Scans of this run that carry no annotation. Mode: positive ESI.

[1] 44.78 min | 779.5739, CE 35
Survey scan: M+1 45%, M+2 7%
[m_z:299.6748 | I:25 / m_z:350.3441 | I:111 / m_z:369.7950 | I:25 / m_z:422.0088 | I:31 / m_z:485.4764 | I:44 / m_z:490.5511 | I:1000 / m_z:491.3959 | I:88 / m_z:501.1047 | I:32 / m_z:567.0923 | I:30 / m_z:617.5055 | I:309 / m_z:679.5248 | I:28 / m_z:681.2947 | I:22 / m_z:743.6721 | I:23 / m_z:761.4272 | I:61]

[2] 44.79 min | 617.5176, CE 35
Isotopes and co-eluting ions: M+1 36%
[m_z:335.3180 | I:58 / m_z:337.3376 | I:45 / m_z:339.3237 | I:56 / m_z:431.2495 | I:39 / m_z:491.3032 | I:44 / m_z:505.4320 | I:83 / m_z:507.5988 | I:56 / m_z:519.4689 | I:79 / m_z:525.4396 | I:227 / m_z:533.5181 | I:87 / m_z:543.5259 | I:164 / m_z:561.4615 | I:47 / m_z:581.4573 | I:48 / m_z:599.4798 | I:1000]

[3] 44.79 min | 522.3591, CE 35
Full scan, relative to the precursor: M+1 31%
[m_z:184.0548 | I:372 / m_z:504.3199 | I:1000]

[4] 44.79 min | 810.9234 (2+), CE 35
[m_z:666.1083 | I:125 / m_z:679.7814 | I:256 / m_z:680.4977 | I:260 / m_z:722.3408 | I:67 / m_z:722.9549 | I:67 / m_z:736.5200 | I:1000 / m_z:737.4108 | I:107 / m_z:788.0374 | I:153 / m_z:793.5034 | I:77 / m_z:1065.3856 | I:79 / m_z:1164.4811 | I:180 / m_z:1165.5370 | I:111 / m_z:1221.5188 | I:78 / m_z:1222.6007 | I:54]

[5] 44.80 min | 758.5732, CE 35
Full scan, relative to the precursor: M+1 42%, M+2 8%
[m_z:291.2703 | I:88 / m_z:349.2294 | I:92 / m_z:478.3735 | I:179 / m_z:496.1265 | I:382 / m_z:498.7311 | I:70 / m_z:502.4891 | I:1000 / m_z:513.3874 | I:94 / m_z:520.3280 | I:118 / m_z:616.0003 | I:262 / m_z:617.4206 | I:38 / m_z:621.4438 | I:47 / m_z:701.9778 | I:50 / m_z:714.3186 | I:49 / m_z:740.4723 | I:130]

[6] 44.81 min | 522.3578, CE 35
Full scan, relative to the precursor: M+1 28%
[m_z:184.0738 | I:371 / m_z:504.3798 | I:1000]

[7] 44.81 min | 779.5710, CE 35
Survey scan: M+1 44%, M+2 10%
[m_z:320.3749 | I:75 / m_z:350.3063 | I:70 / m_z:350.9626 | I:57 / m_z:445.5417 | I:33 / m_z:481.1535 | I:46 / m_z:490.7518 | I:1000 / m_z:491.4686 | I:181 / m_z:501.4753 | I:57 / m_z:539.9586 | I:32 / m_z:617.3953 | I:236 / m_z:697.6613 | I:44 / m_z:707.5918 | I:47 / m_z:743.4055 | I:77 / m_z:761.4487 | I:175]

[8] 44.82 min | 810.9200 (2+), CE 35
[m_z:666.0229 | I:218 / m_z:680.0615 | I:740 / m_z:680.8760 | I:77 / m_z:722.6017 | I:180 / m_z:736.3880 | I:1000 / m_z:737.0022 | I:605 / m_z:788.0704 | I:350 / m_z:793.1504 | I:128 / m_z:1065.4207 | I:113 / m_z:1066.3394 | I:62 / m_z:1164.4475 | I:262 / m_z:1165.4646 | I:106 / m_z:1221.5386 | I:102 / m_z:1222.6547 | I:59]

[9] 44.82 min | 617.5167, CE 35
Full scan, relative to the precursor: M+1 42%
[m_z:261.2850 | I:47 / m_z:335.3156 | I:47 / m_z:337.3282 | I:81 / m_z:339.2949 | I:67 / m_z:505.4631 | I:110 / m_z:507.3975 | I:50 / m_z:519.4567 | I:96 / m_z:525.5306 | I:262 / m_z:533.3414 | I:109 / m_z:543.3999 | I:238 / m_z:547.4352 | I:47 / m_z:561.4609 | I:57 / m_z:581.4560 | I:58 / m_z:599.4310 | I:1000]

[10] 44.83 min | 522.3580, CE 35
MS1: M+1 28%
[m_z:184.0886 | I:352 / m_z:504.4681 | I:1000]

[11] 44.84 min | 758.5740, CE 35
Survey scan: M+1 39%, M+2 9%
[m_z:391.2249 | I:99 / m_z:443.5239 | I:61 / m_z:463.2947 | I:117 / m_z:478.2667 | I:542 / m_z:496.6773 | I:807 / m_z:501.2985 | I:34 / m_z:502.5104 | I:1000 / m_z:504.6826 | I:133 / m_z:575.3365 | I:235 / m_z:597.6523 | I:158 / m_z:723.6031 | I:83]

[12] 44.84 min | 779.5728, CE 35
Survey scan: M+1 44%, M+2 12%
[m_z:350.3943 | I:354 / m_z:491.4944 | I:642 / m_z:501.2115 | I:107 / m_z:547.5450 | I:123 / m_z:557.6854 | I:113 / m_z:617.3743 | I:1000 / m_z:638.2703 | I:151 / m_z:652.4114 | I:103 / m_z:660.3486 | I:111 / m_z:707.4464 | I:136 / m_z:723.2371 | I:83 / m_z:725.5604 | I:121 / m_z:743.2137 | I:136 / m_z:761.4481 | I:540]

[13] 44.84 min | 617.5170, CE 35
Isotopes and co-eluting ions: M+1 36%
[m_z:335.1910 | I:57 / m_z:337.2588 | I:49 / m_z:339.3058 | I:63 / m_z:417.4606 | I:49 / m_z:491.5559 | I:88 / m_z:505.4562 | I:98 / m_z:507.4641 | I:48 / m_z:519.4367 | I:98 / m_z:525.4489 | I:268 / m_z:533.3618 | I:91 / m_z:543.5057 | I:190 / m_z:561.4113 | I:59 / m_z:581.5609 | I:43 / m_z:599.3896 | I:1000]

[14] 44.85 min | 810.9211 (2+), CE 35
[m_z:666.0760 | I:150 / m_z:680.0603 | I:496 / m_z:681.0379 | I:49 / m_z:722.3242 | I:64 / m_z:723.0618 | I:67 / m_z:736.5415 | I:1000 / m_z:737.4120 | I:106 / m_z:787.7972 | I:114 / m_z:788.5254 | I:132 / m_z:793.1744 | I:66 / m_z:1065.4434 | I:79 / m_z:1164.5065 | I:150 / m_z:1165.5232 | I:106 / m_z:1221.5970 | I:66]

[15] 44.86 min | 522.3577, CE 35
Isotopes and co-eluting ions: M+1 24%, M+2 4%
[m_z:184.0667 | I:302 / m_z:504.3724 | I:1000]

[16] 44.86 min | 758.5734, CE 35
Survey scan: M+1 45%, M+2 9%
[m_z:443.5385 | I:215 / m_z:478.2889 | I:522 / m_z:496.4531 | I:168 / m_z:502.3641 | I:1000 / m_z:522.6288 | I:102 / m_z:547.5610 | I:79 / m_z:575.2777 | I:291 / m_z:587.0556 | I:347 / m_z:617.0153 | I:215 / m_z:617.6774 | I:146 / m_z:626.1776 | I:55 / m_z:646.0323 | I:41 / m_z:660.6724 | I:279 / m_z:740.2791 | I:143]

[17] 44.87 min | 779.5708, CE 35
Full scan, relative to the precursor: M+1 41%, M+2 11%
[m_z:319.2798 | I:59 / m_z:337.3507 | I:89 / m_z:350.1538 | I:83 / m_z:350.8657 | I:145 / m_z:490.2548 | I:1000 / m_z:491.1132 | I:886 / m_z:501.3858 | I:90 / m_z:521.1529 | I:47 / m_z:615.5339 | I:85 / m_z:617.5423 | I:604 / m_z:634.2480 | I:44 / m_z:743.8488 | I:78 / m_z:754.5738 | I:44 / m_z:761.4100 | I:334]

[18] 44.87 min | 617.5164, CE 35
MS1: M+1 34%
[m_z:261.1805 | I:43 / m_z:337.3958 | I:69 / m_z:339.3149 | I:67 / m_z:345.4031 | I:44 / m_z:491.3357 | I:56 / m_z:505.4654 | I:74 / m_z:507.5698 | I:59 / m_z:519.5370 | I:121 / m_z:525.5596 | I:266 / m_z:533.3866 | I:97 / m_z:543.4068 | I:234 / m_z:561.4399 | I:75 / m_z:581.4377 | I:45 / m_z:599.5300 | I:1000]

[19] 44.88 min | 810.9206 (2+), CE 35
[m_z:666.0433 | I:134 / m_z:680.1263 | I:576 / m_z:722.6353 | I:157 / m_z:727.7512 | I:52 / m_z:736.5532 | I:1000 / m_z:737.3907 | I:115 / m_z:788.0593 | I:186 / m_z:793.2219 | I:89 / m_z:1065.4606 | I:91 / m_z:1066.4474 | I:38 / m_z:1164.4843 | I:147 / m_z:1165.5577 | I:90 / m_z:1221.4493 | I:79 / m_z:1222.4985 | I:49]

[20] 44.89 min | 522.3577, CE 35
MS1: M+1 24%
[m_z:184.0514 | I:362 / m_z:504.4615 | I:1000]

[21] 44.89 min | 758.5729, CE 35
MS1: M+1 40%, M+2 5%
[m_z:398.8591 | I:97 / m_z:443.6995 | I:28 / m_z:478.4146 | I:431 / m_z:481.9925 | I:130 / m_z:496.3030 | I:493 / m_z:502.3108 | I:1000 / m_z:504.1740 | I:47 / m_z:520.2451 | I:34 / m_z:560.4096 | I:47 / m_z:575.4590 | I:35 / m_z:654.3759 | I:203 / m_z:740.1819 | I:526 / m_z:740.9193 | I:159]

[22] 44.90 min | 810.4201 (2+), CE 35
[m_z:665.8541 | I:137 / m_z:666.4840 | I:92 / m_z:680.0168 | I:865 / m_z:722.3276 | I:143 / m_z:723.0369 | I:103 / m_z:736.3002 | I:1000 / m_z:736.9565 | I:801 / m_z:787.8542 | I:169 / m_z:788.5305 | I:171 / m_z:793.5882 | I:143 / m_z:1065.4775 | I:123 / m_z:1164.4973 | I:280 / m_z:1165.5258 | I:162 / m_z:1221.4493 | I:142]

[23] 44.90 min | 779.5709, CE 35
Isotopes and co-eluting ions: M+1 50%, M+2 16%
[m_z:332.1783 | I:22 / m_z:350.1683 | I:114 / m_z:369.1691 | I:24 / m_z:481.1492 | I:32 / m_z:490.5352 | I:1000 / m_z:491.3215 | I:211 / m_z:610.5773 | I:21 / m_z:617.4940 | I:211 / m_z:638.5109 | I:21 / m_z:647.2430 | I:26 / m_z:697.1922 | I:38 / m_z:707.5290 | I:27 / m_z:714.7718 | I:30 / m_z:761.3668 | I:120]

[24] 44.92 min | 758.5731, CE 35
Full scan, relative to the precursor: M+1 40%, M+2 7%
[m_z:254.9500 | I:89 / m_z:339.4013 | I:73 / m_z:341.0591 | I:75 / m_z:381.0074 | I:75 / m_z:419.3731 | I:88 / m_z:469.8232 | I:71 / m_z:478.3326 | I:725 / m_z:496.2438 | I:287 / m_z:502.4752 | I:1000 / m_z:575.5470 | I:127 / m_z:582.1949 | I:197 / m_z:599.6685 | I:161 / m_z:617.3464 | I:189 / m_z:723.0250 | I:204]

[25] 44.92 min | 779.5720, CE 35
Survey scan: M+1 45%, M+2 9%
[m_z:321.1441 | I:30 / m_z:337.0742 | I:20 / m_z:350.3658 | I:115 / m_z:351.3110 | I:37 / m_z:490.5859 | I:1000 / m_z:491.3817 | I:166 / m_z:499.5566 | I:27 / m_z:502.4155 | I:21 / m_z:617.4601 | I:268 / m_z:725.4002 | I:42 / m_z:743.5566 | I:88 / m_z:761.3622 | I:58]

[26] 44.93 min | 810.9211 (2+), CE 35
[m_z:666.0450 | I:186 / m_z:679.8137 | I:567 / m_z:680.4498 | I:406 / m_z:722.3081 | I:102 / m_z:723.1141 | I:108 / m_z:736.2845 | I:1000 / m_z:736.9551 | I:903 / m_z:788.0443 | I:326 / m_z:793.5373 | I:146 / m_z:994.3963 | I:76 / m_z:1065.4200 | I:126 / m_z:1164.5043 | I:287 / m_z:1165.5334 | I:156 / m_z:1221.4941 | I:130]

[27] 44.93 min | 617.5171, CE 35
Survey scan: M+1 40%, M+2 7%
[m_z:337.3319 | I:74 / m_z:339.3082 | I:58 / m_z:427.4371 | I:40 / m_z:491.3054 | I:68 / m_z:505.4236 | I:122 / m_z:507.5115 | I:49 / m_z:519.4070 | I:109 / m_z:525.4245 | I:244 / m_z:533.4542 | I:133 / m_z:543.5019 | I:215 / m_z:547.3641 | I:54 / m_z:561.4461 | I:54 / m_z:581.5264 | I:57 / m_z:599.4289 | I:1000]

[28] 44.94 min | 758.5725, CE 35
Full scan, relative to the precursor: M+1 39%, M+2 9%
[m_z:281.1281 | I:72 / m_z:298.7091 | I:85 / m_z:478.3732 | I:264 / m_z:496.4371 | I:1000 / m_z:502.3162 | I:513 / m_z:504.2875 | I:107 / m_z:520.4594 | I:57 / m_z:560.6684 | I:67 / m_z:575.4554 | I:76 / m_z:600.7267 | I:127 / m_z:617.4815 | I:198 / m_z:640.2607 | I:58 / m_z:671.5294 | I:135 / m_z:741.4377 | I:92]

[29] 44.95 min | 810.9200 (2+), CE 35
[m_z:666.0744 | I:126 / m_z:680.0762 | I:511 / m_z:680.9711 | I:62 / m_z:722.5987 | I:158 / m_z:736.5425 | I:1000 / m_z:737.4189 | I:103 / m_z:787.8186 | I:102 / m_z:788.5899 | I:74 / m_z:793.0997 | I:122 / m_z:793.9463 | I:68 / m_z:1065.4686 | I:85 / m_z:1164.4686 | I:229 / m_z:1165.4336 | I:109 / m_z:1221.4336 | I:69]

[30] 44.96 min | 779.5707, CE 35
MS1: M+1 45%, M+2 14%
[m_z:350.3981 | I:341 / m_z:351.0484 | I:89 / m_z:491.4309 | I:969 / m_z:548.4464 | I:150 / m_z:551.6924 | I:45 / m_z:614.3007 | I:49 / m_z:615.4694 | I:65 / m_z:617.4954 | I:1000 / m_z:638.5423 | I:39 / m_z:681.2835 | I:140 / m_z:697.5230 | I:150 / m_z:701.5828 | I:80 / m_z:725.5547 | I:74 / m_z:761.5337 | I:381]

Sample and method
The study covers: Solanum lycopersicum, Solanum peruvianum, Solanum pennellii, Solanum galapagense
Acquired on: LTQ-FT (Thermo Fisher Scientific)
Sample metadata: cultivar: LA1589; organism: Solanum pimpinellifolium; tissue: fruit
Title: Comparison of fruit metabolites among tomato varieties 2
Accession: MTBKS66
